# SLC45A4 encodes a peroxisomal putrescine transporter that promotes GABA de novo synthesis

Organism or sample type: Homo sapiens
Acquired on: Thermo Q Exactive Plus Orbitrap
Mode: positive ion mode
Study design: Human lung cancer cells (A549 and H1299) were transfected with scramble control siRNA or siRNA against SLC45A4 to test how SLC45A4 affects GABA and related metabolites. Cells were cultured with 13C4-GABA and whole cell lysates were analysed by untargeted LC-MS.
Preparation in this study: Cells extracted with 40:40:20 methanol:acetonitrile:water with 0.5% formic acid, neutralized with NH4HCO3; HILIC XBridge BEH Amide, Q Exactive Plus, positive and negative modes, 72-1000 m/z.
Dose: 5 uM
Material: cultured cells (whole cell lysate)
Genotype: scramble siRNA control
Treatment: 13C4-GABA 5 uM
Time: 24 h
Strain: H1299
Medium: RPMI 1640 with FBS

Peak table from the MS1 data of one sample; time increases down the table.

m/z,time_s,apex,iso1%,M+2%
183.011,4,3.2e4,-,-
111.039,5,3.7e4,-,-
316.001,6,3.4e4,-,-
281.929,7,3.4e4,-,-
289.917,7,3.9e4,-,-
224.979,8,2.1e5,-,-
382.968,8,6.1e4,-,-
192.944,8,3.9e4,-,-
381.934,8,3.3e4,-,-
107.967,8,2.7e5,-,-
184.003,8,1.9e5,-,-
225.029,8,9.9e4,-,-
423.944,8,7.0e4,-,-
341.941,8,4.5e4,-,-
213.930,8,3.3e4,-,-
347.958,8,1.2e5,-,-
505.947,8,4.3e4,-,-
164.115,8,3.3e4,-,-
305.948,9,9.9e4,-,-
189.969,9,9.4e4,-,-
371.919,9,3.4e4,-,-
387.951,10,3.2e4,-,-
229.962,10,4.8e4,-,-
138.091,12,3.2e4,-,-
80.988,14,3.3e4,-,-
578.958,14,3.2e4,-,-
179.994,14,3.3e4,-,-
257.135,17,3.3e4,-,-
408.937,17,3.2e4,-,-
99.092,19,5.7e4,-,-
140.999,20,3.4e4,-,-
239.665,21,4.1e4,-,-
136.940,21,3.5e4,-,-
169.133,21,3.2e4,-,-
281.929,22,3.2e4,-,-
392.906,22,3.2e4,-,-
167.106,23,3.4e4,-,-
301.983,23,3.3e4,-,-
242.961,24,3.2e4,-,-
215.977,26,3.6e4,-,-
277.083,26,3.5e4,-,-
178.035,27,3.2e4,-,-
215.157,27,3.2e4,-,-
310.200,28,3.4e4,-,-
316.001,29,3.4e4,-,-
110.060,29,3.6e4,-,-
258.169,29,3.5e4,-,-
225.195,29,3.3e4,-,-
167.013,31,3.3e4,-,-
230.247,31,3.5e4,-,-
380.997,31,3.2e4,-,-
296.206,32,3.2e4,-,-
165.091,32,3.8e4,-,-
225.109,32,3.3e4,-,-
242.961,33,3.6e4,-,-
167.106,33,3.2e4,-,-
229.198,34,4.1e4,-,-
138.091,34,3.3e4,-,-
115.117,34,4.5e4,-,-
257.135,34,3.6e4,-,-
213.109,34,3.3e4,-,-
296.927,35,3.2e4,-,-
289.916,36,3.8e4,-,-
306.263,36,3.6e4,-,-
209.153,36,3.4e4,-,-
182.009,37,3.3e4,-,-
310.200,38,3.3e4,-,-
281.929,38,3.3e4,-,-
208.154,38,3.2e4,-,-
215.157,39,3.4e4,-,-
220.970,41,3.5e4,-,-
408.937,44,3.2e4,-,-
322.005,44,3.3e4,-,-
316.226,44,3.5e4,-,-
362.981,45,3.4e4,-,-
169.133,47,3.2e4,-,-
172.133,47,3.7e4,-,-
209.153,48,3.4e4,-,-
136.940,49,3.2e4,-,-
156.102,50,3.8e4,-,-
150.112,50,3.5e4,-,-
274.170,51,3.2e4,-,-
315.177,52,4.0e4,-,-
239.665,52,3.9e4,-,-
133.101,52,3.3e4,-,-
174.082,54,4.9e4,-,-
243.083,54,3.2e4,-,-
387.951,54,3.2e4,-,-
230.247,55,3.3e4,-,-
362.927,55,3.5e4,-,-
200.946,56,3.6e4,-,-
578.959,56,3.2e4,-,-
229.198,57,3.6e4,-,-
218.107,58,3.3e4,-,-
178.035,58,3.3e4,-,-
392.906,58,3.4e4,-,-
80.050,58,3.3e4,-,-
296.918,59,3.6e4,-,-
213.109,60,3.5e4,-,-
122.096,60,3.5e4,-,-
188.175,60,3.3e4,-,-
215.157,60,3.3e4,-,-
329.243,61,3.5e4,-,-
80.948,61,3.4e4,-,-
126.022,61,3.2e4,-,-
542.965,61,4.0e4,-,-
393.298,62,4.6e4,-,-
338.107,62,4.0e4,-,-
264.977,62,3.6e4,-,-
300.113,65,3.2e4,-,-
268.211,65,3.2e4,-,-
290.943,65,3.3e4,-,-
167.106,65,3.3e4,-,-
270.001,66,4.9e4,-,-
184.889,67,3.7e4,-,-
466.979,67,3.7e4,-,-
106.997,67,4.3e4,-,-
554.904,68,3.3e4,-,-
320.895,69,4.0e4,-,-
998.286,70,6.1e4,85,-
760.194,70,6.0e4,-,-
924.267,70,1.1e5,92,86
686.177,70,8.3e4,68,45
902.392,70,7.2e4,63,-
779.229,70,6.5e4,-,-
204.945,70,3.9e4,-,-
614.160,70,3.9e4,-,-
835.216,70,3.6e4,-,-
664.455,71,2.2e5,-,-
850.248,71,1.8e5,71,59
705.210,71,7.6e4,-,-
792.627,71,3.9e4,-,-
834.214,71,3.8e4,-,-
685.434,71,2.0e5,51,-
612.160,71,1.1e5,-,-
813.556,71,6.1e4,71,-
538.144,71,4.8e4,-,-
559.130,71,4.5e4,-,-
822.479,71,4.4e4,-,-
208.154,71,3.6e4,-,-
731.243,71,3.2e4,-,-
429.239,71,2.5e5,29,-
776.230,71,2.4e5,66,50
656.224,71,5.8e4,52,-
162.907,71,5.5e4,-,-
801.550,71,5.3e4,-,-
891.275,71,4.1e4,-,-
730.242,71,4.1e4,-,-
251.046,71,3.8e4,-,-
804.261,71,3.5e4,-,-
582.206,72,6.3e4,55,-
853.248,72,6.1e4,-,-
665.459,72,6.0e4,-,-
286.948,72,5.2e4,-,-
508.187,72,4.3e4,-,-
226.047,72,3.9e4,-,-
761.196,72,3.8e4,-,-
424.281,72,1.4e5,29,-
647.457,72,5.7e4,-,-
654.330,72,5.5e4,-,-
371.100,72,1.2e5,33,-
297.082,72,6.4e4,-,-
167.033,72,3.9e4,-,-
480.156,73,2.1e5,42,28
463.130,73,1.4e5,42,-
495.268,73,1.0e5,-,-
613.160,73,6.2e4,-,-
406.137,73,6.2e4,-,-
485.112,73,5.4e4,-,-
227.211,73,5.4e4,-,-
288.944,73,4.6e4,-,-
279.919,73,4.2e4,-,-
364.952,73,3.8e4,-,-
684.201,73,2.8e5,-,-
445.119,73,6.3e4,-,-
638.570,73,5.7e4,-,-
758.220,73,1.6e5,72,-
208.169,73,1.2e5,-,-
492.323,73,1.1e5,40,-
223.063,73,8.8e4,-,-
339.289,73,8.7e4,-,-
329.153,73,8.0e4,-,-
311.179,73,7.1e4,-,-
610.539,73,5.7e4,-,-
411.093,73,4.6e4,-,-
121.028,73,4.1e4,-,-
538.519,74,1.7e5,44,-
209.153,74,1.5e5,-,-
389.111,74,1.4e5,36,-
380.330,74,1.3e5,36,-
198.185,74,1.0e5,-,-
401.340,74,9.1e4,-,-
536.503,74,8.1e4,-,-
338.341,74,7.7e4,-,-
250.177,74,7.6e4,-,-
612.555,74,7.5e4,-,-
533.349,74,6.6e4,-,-
315.173,74,6.4e4,-,-
484.253,74,6.2e4,-,-
173.132,74,6.2e4,-,-
520.353,74,6.1e4,-,-
191.143,74,6.1e4,-,-
838.558,74,5.3e4,-,-
209.177,74,5.2e4,-,-
510.487,74,5.2e4,-,-
266.173,74,5.2e4,-,-
415.218,74,4.3e4,-,-
539.163,74,4.0e4,-,-
429.372,74,3.9e4,-,-
172.133,74,3.4e4,-,-
685.202,74,2.0e5,-,-
432.387,74,1.3e5,-,-
832.238,74,6.7e4,-,-
343.132,74,4.7e4,-,-
254.211,74,4.2e4,-,-
267.171,74,4.2e4,-,-
95.086,74,4.2e4,-,-
343.168,74,8.0e4,-,-
617.510,74,6.2e4,-,-
833.239,74,6.2e4,-,-
308.206,74,4.7e4,-,-
560.500,75,9.1e4,-,-
606.237,75,7.6e4,-,-
336.310,75,6.0e4,-,-
480.244,75,5.0e4,-,-
463.327,75,4.3e4,-,-
768.535,75,1.6e5,-,-
558.485,75,4.8e4,-,-
414.214,76,2.1e5,-,-
404.206,76,7.0e4,-,-
468.389,76,6.7e4,-,-
211.012,76,6.1e4,-,-
773.491,76,6.1e4,-,-
686.202,76,1.2e5,-,-
432.237,76,6.2e4,-,-
409.280,76,5.4e4,-,-
556.441,76,5.4e4,-,-
854.565,77,1.5e5,-,-
350.326,77,5.7e4,-,-
884.612,77,2.1e5,54,-
722.554,77,1.4e5,44,-
824.550,77,1.1e5,-,-
423.769,77,9.2e4,-,-
912.644,77,9.0e4,-,-
791.574,77,7.4e4,-,-
816.583,77,6.7e4,-,-
539.163,77,5.3e4,-,-
797.526,77,5.3e4,-,-
424.362,77,5.0e4,-,-
914.660,78,1.5e5,51,-
818.566,78,1.0e5,-,-
821.622,78,8.8e4,-,-
760.221,78,8.1e4,-,-
318.190,78,6.3e4,-,-
272.200,78,4.5e4,-,-
886.628,78,2.7e5,59,-
767.573,78,2.4e5,-,-
369.351,78,1.3e5,-,-
776.554,78,1.3e5,-,-
855.569,78,8.1e4,-,-
822.634,78,2.5e5,52,-
856.580,78,2.3e5,46,-
822.596,78,2.3e5,-,-
820.581,78,1.7e5,-,-
828.548,78,1.6e5,68,-
888.642,78,1.5e5,62,-
816.622,78,1.5e5,53,-
799.600,78,1.4e5,-,-
790.570,78,1.3e5,-,-
867.665,78,1.1e5,-,-
410.761,78,1.0e5,-,-
577.518,78,9.5e4,-,-
743.576,78,9.4e4,-,-
788.518,78,9.3e4,-,-
842.633,78,8.5e4,-,-
240.015,78,5.0e4,-,-
844.651,78,2.5e5,-,-
772.618,78,2.4e5,44,-
764.519,78,2.2e5,50,-
778.535,78,1.9e5,41,-
538.162,78,1.6e5,-,-
232.169,78,1.5e5,-,-
890.661,78,1.5e5,60,-
799.538,78,1.4e5,40,-
820.618,78,1.4e5,-,-
818.601,78,1.2e5,-,-
796.523,78,1.1e5,-,-
704.555,78,7.7e4,-,-
819.569,78,6.2e4,-,-
87.056,78,5.6e4,-,-
278.131,78,5.1e4,-,-
334.337,79,1.3e5,-,-
864.569,79,1.3e5,54,-
824.611,79,1.3e5,53,-
738.538,79,1.0e5,-,-
753.522,79,7.8e4,-,-
263.031,79,6.1e4,-,-
798.596,79,3.0e5,-,-
716.557,79,2.9e5,55,-
778.572,79,1.5e5,53,-
823.601,79,1.4e5,-,-
770.508,79,1.0e5,73,-
821.585,79,9.6e4,-,-
826.592,79,8.9e4,-,-
784.074,79,8.9e4,-,-
795.065,79,7.9e4,-,-
797.081,79,7.0e4,-,-
775.543,79,5.5e4,-,-
692.556,79,2.2e5,38,-
537.165,79,2.1e5,-,-
798.534,79,2.1e5,-,-
824.649,79,2.1e5,54,-
749.527,79,1.9e5,-,-
892.676,79,1.7e5,66,-
398.761,79,1.7e5,-,-
385.753,79,1.6e5,-,-
845.655,79,1.3e5,-,-
462.146,79,9.3e4,-,-
772.074,79,8.9e4,-,-
771.067,79,8.9e4,-,-
850.628,79,8.0e4,-,-
802.532,79,7.1e4,-,-
424.776,79,5.7e4,-,-
771.569,80,3.0e5,-,-
742.572,80,2.0e5,-,-
793.590,80,1.9e5,-,-
690.506,80,1.9e5,50,-
412.776,80,1.8e5,-,-
692.521,80,1.7e5,45,-
740.554,80,1.0e5,-,-
411.769,80,9.9e4,-,-
783.067,80,8.9e4,-,-
890.582,80,7.9e4,-,-
687.200,80,7.8e4,-,-
800.576,80,7.6e4,-,-
728.555,80,6.7e4,-,-
698.555,80,5.8e4,-,-
753.560,80,2.4e5,-,-
690.540,80,1.9e5,41,-
785.082,80,1.3e5,-,-
726.503,80,1.2e5,-,-
782.058,80,9.7e4,-,-
702.540,80,9.4e4,-,-
769.050,80,6.3e4,-,-
819.639,80,2.1e5,-,-
858.549,80,1.5e5,41,-
738.504,80,1.4e5,-,-
791.611,80,8.1e4,-,-
284.331,80,7.8e4,-,-
729.522,81,1.6e5,-,-
752.518,81,1.6e5,-,-
796.075,81,1.3e5,-,-
825.556,81,6.2e4,-,-
776.579,81,1.1e5,59,-
314.341,81,9.2e4,-,-
386.255,81,7.7e4,-,-
358.367,81,1.4e5,-,-
313.333,81,1.4e5,-,-
256.299,81,1.3e5,-,-
217.106,81,1.2e5,-,-
713.711,81,1.1e5,66,-
836.538,81,7.6e4,-,-
399.262,81,7.5e4,-,-
284.185,81,6.5e4,-,-
625.659,82,1.0e5,-,-
304.247,82,6.9e4,-,-
342.354,82,8.3e4,-,-
701.557,82,2.2e5,34,-
675.542,82,1.7e5,40,-
344.329,82,1.1e5,-,-
304.284,82,1.0e5,-,-
650.437,82,8.9e4,-,-
282.278,82,7.0e4,-,-
846.664,82,6.8e4,-,-
356.977,82,6.0e4,-,-
904.587,83,1.3e5,58,-
102.034,83,5.8e4,-,-
413.278,83,1.1e5,-,-
689.557,83,8.7e4,-,-
902.572,83,5.6e4,-,-
518.321,83,5.6e4,-,-
86.097,83,4.9e4,-,-
524.370,83,1.5e5,-,-
362.956,83,1.0e5,-,-
414.269,83,4.4e4,-,-
205.998,83,4.2e4,-,-
725.555,84,2.2e5,41,-
304.007,84,2.2e5,-,-
522.354,84,1.6e5,36,-
183.061,84,1.3e5,-,-
356.989,84,7.1e4,-,-
244.263,84,5.9e4,-,-
416.372,84,5.4e4,-,-
302.304,84,5.3e4,-,-
104.107,84,1.4e5,-,-
478.323,84,1.4e5,-,-
316.001,84,1.1e5,-,-
530.287,84,5.5e4,-,-
240.027,84,5.3e4,-,-
270.001,84,5.1e4,-,-
